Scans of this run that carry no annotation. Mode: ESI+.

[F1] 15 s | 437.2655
59.063 393
195.036 122
256.964 268
272.906 124
295.194 95
310.207 57
316.987 65
332.921 67
377.005 71
377.056 98
377.129 59
377.192 59
379.236 63
437.264 999

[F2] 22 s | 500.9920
104.994 165
172.980 83
186.995 655
254.983 384
268.998 999
336.985 70
351.002 97
418.990 466
433.004 211
500.993 642

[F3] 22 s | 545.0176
135.003 456
186.995 134
217.006 67
217.081 108
268.998 147
299.009 999
320.997 42
381.011 70
381.088 103
463.013 422
485.000 49
545.017 706

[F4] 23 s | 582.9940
104.994 69
172.979 51
186.994 483
254.982 318
268.998 999
336.982 50
351.002 66
418.989 430
433.004 442
478.975 41
500.991 409
515.008 161
582.995 591

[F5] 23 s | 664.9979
186.994 225
254.982 185
268.997 791
292.958 54
351.002 164
403.006 57
418.989 186
433.006 343
500.994 514
515.007 413
560.981 55
582.997 137
621.013 53
664.998 999

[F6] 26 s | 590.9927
128.953 154
262.981 496
344.984 999
426.956 146
426.989 374
448.990 480
503.046 210
508.991 664
528.933 156
529.025 156
530.997 678
547.024 172
574.408 149
590.988 502

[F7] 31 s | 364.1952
130.934 75
167.107 101
185.117 76
195.037 140
239.149 149
268.978 999
280.954 139
286.990 341
287.150 277
305.002 90
322.176 70
329.252 77
347.047 96
364.198 420

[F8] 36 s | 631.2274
116.969 93
195.036 999
437.193 235
631.226 665

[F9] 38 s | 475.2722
59.064 198
60.067 34
60.082 8
119.087 33
195.035 24
256.965 16
268.978 9
414.956 8
415.196 18
416.216 53
473.769 15
475.270 999

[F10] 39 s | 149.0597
51.028 60
65.041 122
77.041 410
93.035 32
105.035 533
121.028 91
149.060 999

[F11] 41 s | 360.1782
105.034 171
127.042 114
154.933 150
163.076 825
196.947 120
214.955 999
255.983 109
256.996 228
257.009 186
258.940 98
258.966 203
343.157 177
343.246 124
360.182 701

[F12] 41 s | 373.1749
59.064 999
268.976 47
271.940 97
355.071 41
373.176 245

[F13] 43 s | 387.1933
175.015 419
195.036 56
231.078 52
275.068 120
331.131 978
387.193 999

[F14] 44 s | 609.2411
116.968 123
195.036 999
548.961 138
609.243 454

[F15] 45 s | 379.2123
108.094 82
120.095 104
135.115 88
143.154 242
149.022 999
153.130 136
172.948 83
192.183 109
195.036 198
214.952 627
257.004 215
257.973 101
258.960 355
281.949 106

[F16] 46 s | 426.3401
59.054 87
59.064 69
101.062 98
117.094 66
159.137 66
175.131 120
215.086 64
233.175 90
327.948 68
328.960 61
409.284 52
409.318 555
409.411 63
426.343 999

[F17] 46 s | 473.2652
59.063 267
59.076 38
116.967 62
134.985 16
195.036 390
237.083 92
279.094 173
279.186 28
390.972 108
456.256 18
473.262 999

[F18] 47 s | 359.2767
59.065 302
252.980 250
256.965 432
257.952 189
257.966 379
258.088 189
268.978 999
280.950 263
298.960 204
299.018 393
300.144 204
326.963 355
341.210 218
342.093 680

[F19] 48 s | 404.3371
135.117 43
149.131 20
151.097 31
175.015 66
191.179 100
195.038 24
210.160 22
214.991 24
275.075 25
321.197 16
326.966 15
331.129 203
387.194 308
404.337 999

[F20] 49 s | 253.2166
59.064 451
116.969 829
134.979 56
141.092 50
195.036 999
209.189 49
253.216 179

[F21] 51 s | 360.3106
105.034 189
163.075 999
343.154 144
360.311 61

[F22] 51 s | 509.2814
116.968 133
195.036 999
272.258 53
273.262 65
509.284 115

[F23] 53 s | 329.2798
59.064 999
98.985 97
268.983 97
270.147 45
296.918 41
326.970 128
329.281 326

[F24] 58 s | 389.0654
116.969 332
134.979 54
195.036 999
371.054 204
389.065 73

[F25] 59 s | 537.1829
116.969 160
195.035 999
504.106 60
537.181 114

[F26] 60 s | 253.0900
59.064 418
116.969 774
134.978 57
195.036 999
253.090 107

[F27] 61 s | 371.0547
59.064 450
116.968 465
129.055 97
184.856 59
195.036 848
232.983 64
259.191 45
268.265 50
268.950 139
293.009 57
310.998 120
329.006 266
353.046 55
371.054 999

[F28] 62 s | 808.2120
614.180 852
616.180 107
808.210 999

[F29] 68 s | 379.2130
59.064 72
101.061 109
119.072 72
143.155 118
149.024 999
195.040 107
214.953 346
236.141 116
249.077 149
256.969 77
256.997 95
261.142 122
278.141 77
379.210 357

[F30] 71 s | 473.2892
116.968 159
130.159 49
195.036 999
237.083 84
279.094 164
318.159 117
354.251 61
380.231 109
473.289 396

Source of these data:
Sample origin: Homo sapiens
Sample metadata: run type: standard
Study: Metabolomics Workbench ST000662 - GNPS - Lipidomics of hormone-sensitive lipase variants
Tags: Metabolomics Workbench, ST000662, MS analysis
